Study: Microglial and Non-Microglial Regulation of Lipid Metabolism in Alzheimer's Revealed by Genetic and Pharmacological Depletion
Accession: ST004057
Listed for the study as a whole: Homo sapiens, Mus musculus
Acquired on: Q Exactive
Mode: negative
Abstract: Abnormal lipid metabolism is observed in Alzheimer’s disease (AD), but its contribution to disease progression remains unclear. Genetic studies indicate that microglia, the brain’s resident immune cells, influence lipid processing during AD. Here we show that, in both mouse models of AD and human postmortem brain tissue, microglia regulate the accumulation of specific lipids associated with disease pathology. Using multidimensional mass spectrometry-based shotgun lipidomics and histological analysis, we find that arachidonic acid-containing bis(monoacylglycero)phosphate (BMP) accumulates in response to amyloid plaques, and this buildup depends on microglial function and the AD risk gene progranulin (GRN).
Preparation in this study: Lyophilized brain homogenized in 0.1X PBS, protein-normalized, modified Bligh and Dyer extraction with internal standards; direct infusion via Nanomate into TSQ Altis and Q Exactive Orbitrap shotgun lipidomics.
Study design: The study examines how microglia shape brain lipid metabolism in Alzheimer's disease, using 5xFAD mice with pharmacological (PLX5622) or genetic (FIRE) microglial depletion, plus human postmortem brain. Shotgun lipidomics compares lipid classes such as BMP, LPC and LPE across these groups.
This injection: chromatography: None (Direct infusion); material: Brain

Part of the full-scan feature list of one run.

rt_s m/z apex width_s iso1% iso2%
156 878.517 5.4e4 8 - -
156 730.562 4.7e4 9 - -
156 848.562 4.7e4 5 - -
156 615.420 4.5e4 3 - -
156 655.504 4.5e4 8 - -
157 659.053 5.5e4 3 - -
157 754.512 5.1e4 4 - -
159 918.592 5.4e4 12 - -
159 858.654 5.3e4 7 - -
159 820.539 4.9e4 3 - -
159 783.530 4.0e4 3 - -
159 944.506 4.9e4 7 - -
160 809.932 5.2e4 3 - -
160 869.949 5.2e4 9 - -
160 872.633 5.0e4 8 - -
160 861.545 4.8e4 5 - -
160 877.622 5.6e4 10 - -
160 921.613 4.8e4 4 - -
160 903.600 3.8e4 4 - -
161 660.445 4.5e4 5 - -
161 834.575 3.8e4 2 - -
162 776.495 4.3e4 8 - -
163 820.602 5.7e4 5 - -
163 830.482 4.6e4 4 - -
163 606.886 5.2e4 5 - -
163 910.460 5.2e4 10 - -
163 838.535 4.6e4 4 - -
163 779.477 4.5e4 7 - -
164 527.369 5.6e4 7 - -
164 558.952 5.0e4 5 - -
165 746.557 5.6e4 12 - -
165 755.941 5.0e4 7 - -
165 689.482 4.9e4 10 - -
165 670.939 4.9e4 5 - -
165 765.536 3.9e4 4 - -
165 825.520 5.1e4 7 - -
165 746.408 5.0e4 5 - -
165 878.517 4.9e4 5 - -
165 751.425 4.8e4 6 - -
165 770.565 4.7e4 5 - -
165 794.946 4.5e4 6 - -
165 659.053 4.4e4 5 - -
166 781.473 5.3e4 9 - -
166 984.935 4.7e4 5 - -
169 525.956 4.0e4 4 - -
170 783.529 4.9e4 7 - -
170 743.437 4.9e4 9 - -
170 849.593 4.8e4 5 - -
171 604.476 5.6e4 13 - -
171 781.511 5.4e4 8 - -
171 807.569 5.1e4 5 - -
171 785.486 5.1e4 6 - -
171 884.941 5.0e4 5 - -
171 552.955 5.5e4 12 - -
171 874.485 4.8e4 6 - -
171 594.959 4.3e4 2 - -
173 869.949 5.6e4 8 - -
173 898.504 5.5e4 8 - -
173 655.948 5.5e4 4 - -
173 599.317 5.4e4 23 - -
173 894.939 5.1e4 9 - -
173 670.939 4.9e4 5 - -
173 500.325 4.9e4 12 - -
173 680.507 4.5e4 4 - -
173 781.473 4.3e4 6 - -
173 721.939 4.1e4 4 - -
174 533.234 5.5e4 18 - -
174 752.845 4.7e4 5 - -
174 744.411 5.6e4 6 - -
174 501.963 5.5e4 3 - -
174 659.053 4.7e4 4 - -
174 568.966 4.2e4 7 - -
177 606.886 5.3e4 16 - -
177 800.562 5.2e4 4 - -
177 537.265 4.9e4 24 - -
178 527.369 4.3e4 7 - -
178 872.634 5.6e4 4 - -
178 872.589 5.4e4 5 - -
178 565.366 5.4e4 3 - -
179 772.581 5.7e4 11 - -
180 538.956 5.7e4 14 - -
181 874.486 5.4e4 3 - -
183 921.611 5.6e4 3 - -
183 659.447 5.4e4 11 - -
183 672.877 5.3e4 12 - -
183 626.524 5.4e4 11 - -
183 760.483 5.1e4 8 - -
183 783.529 4.8e4 4 - -
183 738.943 4.7e4 4 - -
183 783.567 4.6e4 5 - -
183 702.541 4.5e4 4 - -
184 643.444 5.4e4 4 - -
184 830.481 5.4e4 5 - -
184 686.854 5.4e4 9 - -
184 760.582 5.3e4 5 - -
184 568.265 4.8e4 4 - -
184 884.941 4.5e4 9 - -
185 754.549 5.6e4 3 - -
185 814.718 5.3e4 12 - -
185 591.400 4.7e4 4 - -
185 689.482 5.5e4 7 - -
188 734.530 5.5e4 35 - -
189 604.513 4.8e4 13 - -
189 921.612 4.7e4 5 - -
189 610.448 5.4e4 7 - -
189 889.667 4.9e4 4 - -
189 826.430 4.7e4 4 - -
190 786.943 5.5e4 15 - -
190 732.551 5.3e4 4 - -
191 849.593 5.0e4 4 - -
192 537.265 5.7e4 14 - -
192 923.608 5.0e4 8 - -
192 830.624 5.0e4 6 - -
192 970.936 4.9e4 3 - -
193 823.539 5.4e4 19 - -
193 894.939 5.3e4 4 - -
193 781.473 4.9e4 14 - -
193 984.934 4.9e4 7 - -
193 502.322 4.1e4 4 - -
193 631.485 5.7e4 7 - -
193 878.517 5.7e4 5 - -
193 884.941 4.4e4 4 - -
194 877.623 5.4e4 5 - -
194 843.626 5.1e4 4 - -
194 807.675 5.0e4 6 - -
194 593.447 5.0e4 10 - -
194 591.399 4.2e4 6 - -
194 805.470 4.4e4 5 - -
195 783.529 5.3e4 15 - -
195 632.445 5.1e4 5 - -
196 606.886 5.5e4 5 - -
196 527.369 4.8e4 3 - -
196 599.316 4.3e4 3 - -
198 785.486 5.1e4 15 - -
198 615.421 4.8e4 5 - -
198 668.960 5.5e4 10 - -
199 898.484 5.1e4 6 - -
200 845.606 5.5e4 16 - -
200 743.438 5.3e4 4 - -
200 659.447 4.9e4 5 - -
200 820.539 4.8e4 4 - -
200 655.504 4.5e4 5 - -
201 659.516 5.6e4 13 - -
202 830.482 5.6e4 18 - -
202 525.956 4.9e4 4 - -
203 755.941 5.2e4 13 - -
203 758.931 4.6e4 3 - -
203 877.623 5.7e4 8 - -
203 878.517 5.6e4 9 - -
203 662.535 3.7e4 3 - -
204 843.626 5.1e4 19 - -
204 599.317 4.3e4 7 - -
204 832.540 4.8e4 4 - -
204 670.939 4.4e4 4 - -
205 858.654 5.6e4 6 - -
205 685.587 5.4e4 5 - -
205 830.624 5.3e4 5 - -
205 872.516 3.7e4 3 - -
205 527.368 4.2e4 7 - -
206 834.574 5.2e4 2 - -
206 836.923 4.6e4 4 - -
207 537.265 5.5e4 16 - -
207 898.504 5.5e4 14 - -
208 751.425 4.5e4 6 - -
208 894.939 3.5e4 4 - -
208 801.481 5.2e4 10 - -
208 970.936 5.0e4 10 - -
208 946.577 4.3e4 5 - -
209 903.601 5.5e4 4 - -
209 659.447 5.4e4 6 - -
209 872.633 5.1e4 7 - -
209 654.556 4.4e4 5 - -
210 651.473 5.6e4 4 - -
210 718.526 5.1e4 6 - -
211 686.854 5.7e4 7 - -
211 984.936 4.1e4 4 - -
211 809.588 5.3e4 5 - -
211 702.540 4.5e4 3 - -
211 872.517 4.3e4 2 - -
212 970.937 4.6e4 7 - -
214 680.572 3.5e4 5 - -
215 851.492 5.6e4 3 - -
215 793.553 5.4e4 4 - -
215 894.939 4.0e4 4 - -
216 760.582 4.9e4 5 - -
216 912.456 4.5e4 5 - -
216 604.476 5.1e4 4 - -
216 660.445 4.8e4 7 - -
218 568.265 4.8e4 5 - -
219 776.433 5.6e4 3 - -
219 693.441 5.3e4 13 - -
219 785.486 5.2e4 6 - -
219 786.943 5.1e4 19 - -
219 872.634 4.9e4 8 - -
219 902.634 4.8e4 4 - -
220 726.453 5.7e4 8 - -
220 809.562 5.5e4 4 - -
220 659.053 4.6e4 4 - -
221 626.525 4.9e4 4 - -
221 830.624 5.4e4 17 - -
221 814.719 5.4e4 6 - -
221 787.851 4.6e4 5 - -
221 838.520 4.2e4 5 - -
222 537.265 5.1e4 7 - -
222 832.497 5.4e4 5 - -
222 501.279 5.3e4 7 - -
222 776.495 4.9e4 8 - -
222 604.513 4.6e4 19 - -
223 656.572 4.7e4 6 - -
224 794.946 4.6e4 7 - -
225 668.960 5.1e4 5 - -
226 887.924 3.9e4 9 - -
226 818.950 3.7e4 4 - -
226 855.520 5.6e4 6 - -
226 858.654 5.0e4 5 - -
226 606.886 4.2e4 5 - -
227 655.947 5.0e4 3 - -
227 903.601 4.8e4 6 - -
227 751.425 3.9e4 6 - -
229 792.565 5.6e4 4 - -
229 898.504 4.8e4 8 - -
231 501.963 5.3e4 8 - -
231 809.932 5.0e4 4 - -
231 753.559 3.8e4 5 - -
231 874.486 5.3e4 6 - -
231 726.452 4.9e4 5 - -
231 720.856 4.8e4 2 - -
231 632.445 4.4e4 4 - -
232 944.506 5.5e4 8 - -
232 814.719 5.4e4 8 - -
232 884.941 4.8e4 11 - -
234 668.960 5.7e4 2 - -
235 579.445 5.7e4 15 - -
235 537.265 5.5e4 6 - -
235 593.447 4.1e4 3 - -
236 791.934 4.3e4 3 - -
236 851.609 5.6e4 14 - -
237 604.513 4.8e4 8 - -
